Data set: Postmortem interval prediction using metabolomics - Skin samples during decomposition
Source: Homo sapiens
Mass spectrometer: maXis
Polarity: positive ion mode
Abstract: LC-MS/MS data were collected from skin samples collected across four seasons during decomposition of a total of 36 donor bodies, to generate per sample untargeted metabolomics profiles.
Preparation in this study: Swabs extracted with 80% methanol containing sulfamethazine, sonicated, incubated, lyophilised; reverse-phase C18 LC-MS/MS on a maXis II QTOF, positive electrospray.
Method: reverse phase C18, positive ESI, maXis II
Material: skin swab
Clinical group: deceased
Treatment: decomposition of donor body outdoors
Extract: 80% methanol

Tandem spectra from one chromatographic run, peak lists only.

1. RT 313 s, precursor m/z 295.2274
<peaks>
108.0913	152
109.0986	250
135.1214	287
153.1237	143
259.1901	199
277.2024	199
278.1894	176
279.1862	148
279.2286	816
295.2310	1000
</peaks>

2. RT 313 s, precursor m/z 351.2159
<peaks>
100.0883	709
115.0532	814
123.0836	697
133.0872	814
141.0929	697
153.0986	593
164.0765	605
311.1237	686
349.1938	1000
349.2249	733
</peaks>

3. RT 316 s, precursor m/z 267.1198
<peaks>
122.1121	143
127.0728	111
147.9640	119
157.1286	162
178.0846	136
183.1050	133
189.0480	143
196.0588	206
205.1172	136
267.1212	1000
</peaks>

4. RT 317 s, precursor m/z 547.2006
<peaks>
117.9924	31
233.0784	174
335.2161	81
337.1025	1000
337.2212	38
338.0815	151
338.1082	125
529.3595	37
545.3130	91
545.3574	120
</peaks>

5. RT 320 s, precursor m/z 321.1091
<peaks>
121.0803	156
189.0930	166
194.1166	156
207.0567	179
217.1012	179
265.2560	160
279.1528	176
283.2889	300
301.2910	182
319.3002	1000
</peaks>

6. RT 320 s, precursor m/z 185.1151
<peaks>
95.0827	104
167.1079	110
181.0035	22
185.1115	1000
</peaks>

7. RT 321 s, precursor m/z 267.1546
<peaks>
105.0292	119
139.1116	89
159.1131	70
161.1008	110
165.1477	66
183.1060	126
233.1054	93
238.0479	75
265.1157	73
267.1525	1000
</peaks>

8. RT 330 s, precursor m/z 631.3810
<peaks>
149.0609	1000
227.1232	107
281.1796	95
281.2480	93
299.2623	137
315.1148	226
317.1772	107
317.2059	93
337.1045	540
338.1265	104
</peaks>

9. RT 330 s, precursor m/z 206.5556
<peaks>
105.0302	1000
195.0561	36
</peaks>

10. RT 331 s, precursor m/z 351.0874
<peaks>
93.0556	259
149.0606	338
249.9927	269
261.2131	398
275.9331	254
319.0950	264
333.2066	269
335.2191	244
349.1342	343
349.1935	1000
</peaks>

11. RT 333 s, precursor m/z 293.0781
<peaks>
99.0800	143
107.0789	82
149.0632	81
173.1019	80
213.9662	103
277.1852	88
277.2286	88
277.2619	88
291.1150	132
293.0771	1000
</peaks>

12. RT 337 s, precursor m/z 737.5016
<peaks>
249.0518	27
337.1035	29
369.2458	30
407.2424	32
423.2312	31
674.3096	30
734.3243	30
735.3407	43
735.4298	32
737.4993	1000
</peaks>

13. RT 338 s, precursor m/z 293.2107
<peaks>
99.0420	308
109.0260	244
151.1076	344
229.0792	305
249.0708	247
253.1080	452
253.1376	1000
275.2035	581
285.0663	613
291.1828	330
</peaks>

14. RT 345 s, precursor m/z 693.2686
<peaks>
227.1121	82
243.1017	70
299.2510	64
337.1076	73
351.1182	810
364.1815	66
365.0621	75
365.1335	1000
366.1417	283
382.2464	67
</peaks>

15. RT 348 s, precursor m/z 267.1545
<peaks>
98.9820	136
105.0391	136
153.0648	120
173.0445	115
179.1434	124
211.1106	282
215.1562	115
223.1366	96
249.1486	134
267.1554	1000
</peaks>

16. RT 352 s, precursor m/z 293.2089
<peaks>
135.0824	654
147.1186	495
181.1244	505
185.1544	446
247.1869	584
249.1801	475
253.1766	693
277.1327	485
277.2218	654
291.1915	1000
</peaks>

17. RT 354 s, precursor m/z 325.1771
<peaks>
138.9790	278
139.0731	148
151.0442	223
156.9754	218
156.9948	469
177.0530	216
213.0530	1000
269.1186	421
271.2494	178
325.1727	794
</peaks>

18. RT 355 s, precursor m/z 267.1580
<peaks>
155.1086	471
179.1015	673
199.9728	413
249.1321	135
249.1841	1000
251.2042	520
</peaks>

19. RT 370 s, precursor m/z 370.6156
<peaks>
99.0793	39
105.0116	63
105.0362	497
106.0345	78
163.0751	1000
164.0749	125
253.0176	42
293.0358	49
317.0126	55
368.1259	60
</peaks>

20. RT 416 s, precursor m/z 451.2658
<peaks>
119.0858	33
131.0378	51
153.0739	32
177.1098	34
179.1537	33
187.0915	82
435.3683	108
449.2578	72
449.3210	50
451.2623	1000
</peaks>

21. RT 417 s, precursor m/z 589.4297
<peaks>
133.0814	18
149.1391	19
261.2649	18
273.1760	25
303.1821	18
337.1030	21
471.2303	19
587.2916	20
587.3909	24
589.4297	1000
</peaks>

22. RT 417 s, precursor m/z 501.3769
<peaks>
233.0829	16
261.1117	25
443.2013	17
485.2820	16
498.2744	218
499.1702	30
499.2386	73
499.2766	133
499.3681	32
501.3712	1000
</peaks>

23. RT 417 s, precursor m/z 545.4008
<peaks>
151.1116	25
157.0760	22
163.0685	34
211.1157	21
227.1337	24
233.0725	43
261.1109	23
337.0994	136
543.3912	30
545.4014	1000
</peaks>

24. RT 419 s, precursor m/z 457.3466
<peaks>
121.1007	23
135.0386	40
211.2061	50
229.1997	30
247.2304	33
389.1620	32
411.3206	32
439.3150	30
455.3467	24
457.3466	1000
</peaks>

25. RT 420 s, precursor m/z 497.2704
<peaks>
179.1803	91
203.1820	87
233.0610	130
261.1025	220
283.1576	135
353.2624	94
449.2982	94
479.3856	253
479.4153	179
497.2660	1000
</peaks>

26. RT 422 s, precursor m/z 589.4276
<peaks>
175.0821	19
243.1189	17
337.0956	19
337.1167	22
409.3360	106
410.3423	42
411.3629	16
427.2309	17
586.3946	22
589.4287	1000
</peaks>

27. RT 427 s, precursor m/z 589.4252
<peaks>
319.0930	104
337.1006	483
393.3408	288
411.2603	176
411.3645	391
412.3696	107
556.4566	101
587.3484	101
587.4134	192
589.4228	1000
</peaks>

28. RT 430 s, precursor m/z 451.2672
<peaks>
111.0209	108
133.0756	126
237.0847	173
247.2291	109
267.1617	184
285.2265	106
411.2874	155
432.3179	111
449.2625	148
451.2607	1000
</peaks>

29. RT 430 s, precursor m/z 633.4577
<peaks>
168.1024	73
233.0701	83
257.2484	66
305.2181	77
325.2681	108
336.2231	71
468.4081	64
631.4039	220
631.4351	196
633.4547	1000
</peaks>

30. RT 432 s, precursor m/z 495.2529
<peaks>
177.1133	47
237.1112	29
309.0599	29
383.1324	168
384.1376	41
439.1929	248
440.1838	56
493.2653	35
493.3354	77
495.2554	1000
</peaks>

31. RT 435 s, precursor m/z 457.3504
<peaks>
203.1466	66
215.0180	98
327.1464	112
421.3500	125
422.3396	64
438.3234	59
439.3523	72
455.2847	81
455.3520	380
457.3497	1000
</peaks>

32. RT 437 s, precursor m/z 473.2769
<peaks>
184.9973	313
261.1125	323
287.0743	627
315.1349	552
343.1376	485
371.2068	703
399.2023	265
411.3213	344
471.3284	1000
473.2790	410
</peaks>

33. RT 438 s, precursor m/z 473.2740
<peaks>
113.0221	371
231.0102	421
245.1770	232
259.0806	302
261.1103	344
315.1346	266
343.1507	257
371.1950	266
417.2131	344
471.3276	1000
</peaks>

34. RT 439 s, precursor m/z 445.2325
<peaks>
95.0891	115
179.0528	122
233.0771	98
259.0320	117
315.0917	99
428.2921	77
428.3636	109
442.3271	93
443.3284	981
445.2311	1000
</peaks>

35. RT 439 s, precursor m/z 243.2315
<peaks>
89.0624	1000
93.0694	736
135.0803	759
149.1279	770
173.1615	391
</peaks>

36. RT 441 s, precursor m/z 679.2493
<peaks>
163.0537	37
337.1045	463
338.1078	119
339.1024	32
365.1365	1000
366.1434	183
367.1289	40
513.4252	34
677.2570	55
677.4420	34
</peaks>

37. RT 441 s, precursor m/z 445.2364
<peaks>
219.1025	90
234.0995	109
287.1983	89
301.2223	97
333.1143	109
389.1633	171
427.3242	109
429.3096	100
443.3276	1000
445.2303	811
</peaks>

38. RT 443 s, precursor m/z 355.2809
<peaks>
111.1167	108
135.0828	98
212.2055	105
230.1466	89
236.0632	91
283.2621	105
313.2923	142
331.3025	200
353.3052	94
355.2783	1000
</peaks>

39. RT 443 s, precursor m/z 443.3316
<peaks>
105.0757	70
233.0665	89
253.2512	67
273.1541	81
315.1029	80
333.1164	116
425.3366	138
441.2537	75
441.3105	219
443.3330	1000
</peaks>

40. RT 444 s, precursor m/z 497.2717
<peaks>
245.1342	75
277.2108	84
295.2237	128
296.2263	95
385.1424	101
441.2019	176
442.2177	62
495.2660	98
495.3256	69
497.2681	1000
</peaks>

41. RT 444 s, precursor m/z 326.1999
<peaks>
125.1278	65
139.1089	56
143.1465	66
184.1265	70
193.1646	73
223.1569	77
251.2365	76
270.1388	62
289.2324	63
326.1999	1000
</peaks>

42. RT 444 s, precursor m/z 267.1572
<peaks>
177.0719	636
183.1411	1000
</peaks>

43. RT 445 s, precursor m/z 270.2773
<peaks>
88.0793	67
177.0752	43
211.2037	87
213.1218	82
223.2002	44
224.1760	101
235.1246	49
251.2357	97
252.2340	42
270.2774	1000
</peaks>

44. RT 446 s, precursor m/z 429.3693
<peaks>
191.1680	135
199.1523	149
217.1587	150
299.1497	113
411.3584	260
412.3720	142
413.3329	130
427.2224	162
427.3069	237
429.3645	1000
</peaks>

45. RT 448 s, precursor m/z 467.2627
<peaks>
179.1531	76
217.1356	76
263.2288	69
291.2483	88
365.2003	185
446.3707	75
449.3308	82
465.3049	107
465.3430	89
467.2578	1000
</peaks>

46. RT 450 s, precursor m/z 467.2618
<peaks>
115.0771	331
133.0873	231
171.0947	271
188.0452	335
197.1155	239
277.2170	243
322.2274	243
429.3395	247
451.3100	366
467.2599	1000
</peaks>

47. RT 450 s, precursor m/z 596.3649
<peaks>
175.1362	217
180.9821	193
235.0040	231
262.9963	692
293.1118	298
349.1680	378
505.2525	282
539.2709	235
579.3302	1000
580.3344	433
</peaks>

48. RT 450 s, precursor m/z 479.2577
<peaks>
121.1060	64
367.1494	78
423.1874	105
423.2065	113
424.1941	73
443.3604	55
444.1225	60
459.3784	58
477.3440	90
479.2603	1000
</peaks>

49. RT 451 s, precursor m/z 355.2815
<peaks>
123.1225	109
139.1077	74
221.1728	81
297.1650	85
314.2958	70
320.3142	75
331.2981	204
332.2982	174
335.2878	79
355.2791	1000
</peaks>

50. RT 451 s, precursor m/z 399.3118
<peaks>
95.0823	743
213.1020	475
256.1719	475
271.0575	525
289.1754	475
295.2013	584
325.1573	594
383.3669	594
397.2910	931
397.3786	1000
</peaks>

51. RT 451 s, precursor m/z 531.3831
<peaks>
93.0677	115
173.0431	107
241.0771	104
269.0989	132
308.2539	111
321.1451	177
385.2690	107
529.3326	175
529.4005	332
531.3865	1000
</peaks>

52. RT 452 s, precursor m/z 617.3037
<peaks>
195.0646	50
259.0331	81
269.1388	75
275.0247	54
315.0845	80
389.1654	65
515.2458	45
543.2350	35
615.3849	40
617.2984	1000
</peaks>

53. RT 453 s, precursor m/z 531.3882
<peaks>
211.1291	453
238.0835	519
241.2006	575
261.1441	491
269.0340	566
321.2444	698
325.1187	1000
351.2480	510
513.3996	453
528.4072	613
</peaks>

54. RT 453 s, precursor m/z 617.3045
<peaks>
179.0593	45
259.0370	83
269.1360	151
315.0956	170
316.1031	67
331.0953	44
389.1588	44
543.2168	38
561.2433	30
617.3010	1000
</peaks>

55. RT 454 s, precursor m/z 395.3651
<peaks>
95.0826	119
115.0406	106
133.1047	163
151.1227	108
188.1485	103
193.2113	98
255.1500	114
270.1746	103
380.3270	193
395.3625	1000
</peaks>

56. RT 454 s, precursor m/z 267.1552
<peaks>
162.0032	97
179.1005	133
249.1923	127
265.1319	195
265.2297	214
267.1548	1000
</peaks>

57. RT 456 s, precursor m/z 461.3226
<peaks>
207.1696	577
409.3209	453
409.3492	930
423.3588	905
427.3363	761
441.3554	522
443.3198	617
445.3647	1000
446.3637	617
459.3843	592
</peaks>

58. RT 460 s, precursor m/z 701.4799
<peaks>
195.1201	48
245.0452	45
320.0588	45
337.1045	61
419.2330	92
698.4528	56
698.5922	47
699.3496	52
699.4154	57
701.4776	1000
</peaks>

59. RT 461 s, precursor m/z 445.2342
<peaks>
187.0587	115
233.0852	136
357.3154	105
389.1626	131
393.3158	111
407.3405	117
429.3721	229
443.3255	559
443.3904	103
445.2283	1000
</peaks>

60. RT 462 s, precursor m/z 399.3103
<peaks>
97.1032	266
125.0579	436
133.1022	215
143.0723	1000
174.0348	215
175.1129	215
211.2003	255
241.1563	222
354.3435	211
397.3119	287
</peaks>
